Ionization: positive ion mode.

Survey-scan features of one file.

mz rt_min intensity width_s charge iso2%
100.013 8.34 7.1e0 12 - -
185.985 8.35 1.3e1 5 - -
114.970 8.35 1.3e1 5 - -
158.158 8.35 7.1e0 4 - -
186.964 8.36 4.3e1 8 - -
158.011 8.38 1.9e1 5 - -
102.092 8.40 1.9e1 6 - -
186.960 8.41 4.0e1 4 - -
159.966 8.41 1.4e1 4 - -
182.991 8.41 3.3e1 6 - -
112.517 8.42 8.3e0 4 - -
112.018 8.44 3.8e1 6 - -
199.994 8.45 6.1e0 4 - -
184.988 8.46 1.5e1 4 - -
147.963 8.46 8.1e0 5 - -
156.008 8.48 6.7e0 4 - -
169.983 8.49 1.6e1 10 - -
153.015 8.49 6.1e0 6 - -
142.964 8.50 1.4e1 9 - -
165.990 8.50 7.1e0 2 - -
186.962 8.51 4.0e1 7 - -
241.888 8.51 2.4e1 11 - -
113.014 8.51 7.1e0 5 - -
201.010 8.53 2.8e1 4 - -
111.521 8.53 1.4e1 9 - -
143.964 8.54 2.0e1 4 - -
112.960 8.54 1.3e1 5 - -
241.893 8.55 1.5e1 8 - -
156.974 8.55 1.2e1 2 - -
102.012 8.55 8.1e0 4 - -
117.937 8.55 7.1e0 7 - -
159.968 8.56 1.7e1 4 - -
149.951 8.56 9.4e0 6 - -
125.981 8.56 5.1e0 5 - -
171.994 8.57 1.0e1 3 - -
186.958 8.58 3.4e1 6 - -
113.020 8.58 9.5e0 4 - -
155.002 8.59 4.6e1 14 - -
111.984 8.59 2.2e1 19 - -
102.094 8.59 1.9e1 10 - -
201.014 8.62 2.9e1 5 - -
114.976 8.63 1.1e1 4 - -
102.034 8.63 1.0e1 4 - -
139.987 8.63 2.6e1 6 - -
144.990 8.66 7.7e0 5 - -
201.008 8.67 2.8e1 9 - -
113.017 8.67 1.4e1 7 - -
143.964 8.68 1.7e1 5 - -
171.997 8.68 9.9e0 5 - -
110.521 8.69 6.1e0 6 - -
142.963 8.71 8.1e0 3 - -
141.001 8.73 9.2e0 4 - -
114.973 8.74 1.2e1 7 - -
101.509 8.74 6.1e0 4 - -
182.993 8.76 2.2e1 4 - -
139.969 8.77 1.2e1 4 - -
126.963 8.79 8.1e0 4 - -
101.066 8.79 5.2e0 4 - -
115.969 8.80 2.2e1 6 - -
100.510 8.82 2.9e1 61 - -
171.997 8.83 1.1e1 6 - -
111.521 8.84 1.7e1 9 - -
293.228 8.85 6.1e0 3 - -
111.983 8.86 1.9e1 8 - -
112.518 8.86 1.0e1 3 - -
334.237 8.86 8.3e0 5 - -
185.987 8.87 1.9e1 3 - -
140.995 8.87 1.3e1 3 - -
159.967 8.87 1.2e1 3 - -
155.003 8.88 3.4e1 10 - -
149.960 8.89 1.2e1 4 - -
182.991 8.90 2.6e1 5 - -
102.027 8.90 7.2e0 4 - -
112.963 8.90 2.2e1 5 - -
130.010 8.91 1.5e1 3 - -
112.521 8.91 1.2e1 3 - -
153.986 8.91 1.0e1 4 - -
110.519 8.93 6.1e0 4 - -
144.980 8.93 6.1e0 6 - -
143.963 8.94 1.6e1 6 - -
186.960 8.95 3.8e1 4 - -
138.975 8.96 6.1e0 4 - -
185.986 8.96 2.0e1 4 - -
139.988 8.97 2.4e1 8 - -
102.016 8.97 6.2e0 4 - -
115.966 8.98 2.2e1 12 - -
171.994 8.98 1.1e1 5 - -
241.890 8.99 2.2e1 6 - -
184.987 9.00 1.6e1 5 - -
153.991 9.00 1.1e1 5 - -
145.959 9.00 1.1e1 6 - -
142.969 9.00 1.0e1 4 - -
242.888 9.00 6.0e0 5 - -
169.982 9.04 1.1e1 5 - -
113.018 9.04 9.1e0 4 - -
130.972 9.05 4.3e1 8 - -
267.127 9.05 3.4e1 9 - -
419.224 9.05 2.6e1 7 - -
117.962 9.05 8.1e0 3 - -
386.203 9.06 6.1e0 5 - -
121.067 9.07 4.7e1 7 - -
790.391 9.07 2.3e1 5 - -
369.177 9.07 1.8e1 4 - -
795.347 9.07 8.1e0 4 - -
389.198 9.07 3.0e1 7 - -
433.247 9.08 3.5e1 12 - -
201.009 9.08 3.3e1 5 - -
475.256 9.08 2.1e1 5 - -
281.108 9.08 2.0e1 5 - -
420.230 9.08 5.2e0 6 - -
186.965 9.09 4.2e1 8 - -
169.977 9.09 1.5e1 3 - -
101.071 9.09 8.9e0 9 - -
100.512 9.11 2.3e1 6 - -
111.521 9.11 2.0e1 14 - -
100.012 9.11 8.1e0 11 - -
155.003 9.12 3.9e1 10 - -
488.272 9.12 1.4e1 5 - -
171.996 9.12 1.1e1 6 - -
102.094 9.13 2.1e1 22 - -
487.117 9.13 1.3e1 5 - -
143.965 9.14 1.5e1 5 - -
126.964 9.14 7.0e0 4 - -
474.252 9.16 3.5e1 4 - -
169.980 9.16 1.4e1 3 - -
112.519 9.16 8.5e0 3 - -
114.074 9.17 1.0e1 6 - -
113.017 9.17 8.1e0 6 - -
201.013 9.17 3.4e1 8 - -
185.990 9.18 1.6e1 5 - -
154.998 9.19 4.3e1 16 - -
184.992 9.19 1.6e1 6 - -
258.900 9.19 1.1e1 2 - -
156.993 9.19 8.1e0 5 - -
410.182 9.19 6.1e0 6 - -
137.990 9.20 7.1e0 3 - -
130.969 9.23 4.2e1 6 - -
130.007 9.23 1.2e1 2 - -
242.890 9.23 6.0e0 4 - -
114.078 9.23 7.1e0 8 - -
419.227 9.24 2.6e1 5 - -
466.226 9.24 2.1e1 5 - -
159.963 9.24 1.8e1 5 - -
117.963 9.24 8.1e0 5 - -
475.237 9.24 6.1e0 5 - -
113.022 9.25 9.1e0 3 - -
386.200 9.25 6.1e0 3 - -
112.519 9.27 1.5e1 6 - -
140.996 9.27 1.3e1 4 - -
182.988 9.28 2.6e1 4 - -
158.006 9.28 1.9e1 15 - -
111.524 9.28 1.7e1 12 - -
130.970 9.29 4.2e1 28 - -
115.965 9.30 1.9e1 5 - -
128.952 9.31 3.8e1 6 - -
114.968 9.31 1.3e1 4 - -
156.989 9.31 7.4e0 3 - -
127.968 9.31 6.1e0 6 - -
159.971 9.32 1.8e1 8 - -
128.955 9.33 4.7e1 28 - -
241.891 9.34 2.8e1 15 - -
101.508 9.34 7.7e0 4 - -
182.986 9.35 2.5e1 3 - -
185.987 9.35 1.7e1 7 - -
130.011 9.35 1.1e1 6 - -
275.885 9.35 7.1e0 3 - -
114.972 9.39 1.4e1 6 - -
258.895 9.39 1.2e1 3 - -
112.518 9.39 1.2e1 6 - -
171.993 9.39 8.1e0 4 - -
140.961 9.40 8.1e0 6 - -
158.001 9.41 1.8e1 4 - -
115.968 9.42 2.6e1 25 - -
186.963 9.44 4.2e1 10 - -
100.017 9.44 9.7e0 4 - -
165.989 9.44 6.1e0 5 - -
182.991 9.45 2.4e1 6 - -
130.004 9.45 6.1e0 4 - -
145.929 9.45 1.3e1 3 - -
158.005 9.46 1.7e1 6 - -
169.981 9.48 1.6e1 3 - -
140.993 9.48 1.4e1 4 - -
303.891 9.49 1.5e1 6 - -
100.013 9.49 1.0e1 7 - -
111.983 9.50 2.0e1 5 - -
139.960 9.50 1.1e1 8 - -
184.988 9.52 1.9e1 5 - -
113.018 9.52 1.3e1 6 - -
172.001 9.52 9.1e0 3 - -
102.023 9.52 8.8e0 5 - -
143.965 9.53 2.3e1 6 - -
147.970 9.54 8.1e0 4 - -
139.986 9.56 2.9e1 8 - -
145.933 9.56 1.2e1 3 - -
102.096 9.56 1.6e1 3 - -
158.004 9.56 1.6e1 5 - -
176.976 9.56 7.4e0 5 - -
100.014 9.57 9.8e0 7 - -
142.966 9.58 1.1e1 4 - -
149.951 9.58 8.5e0 6 - -
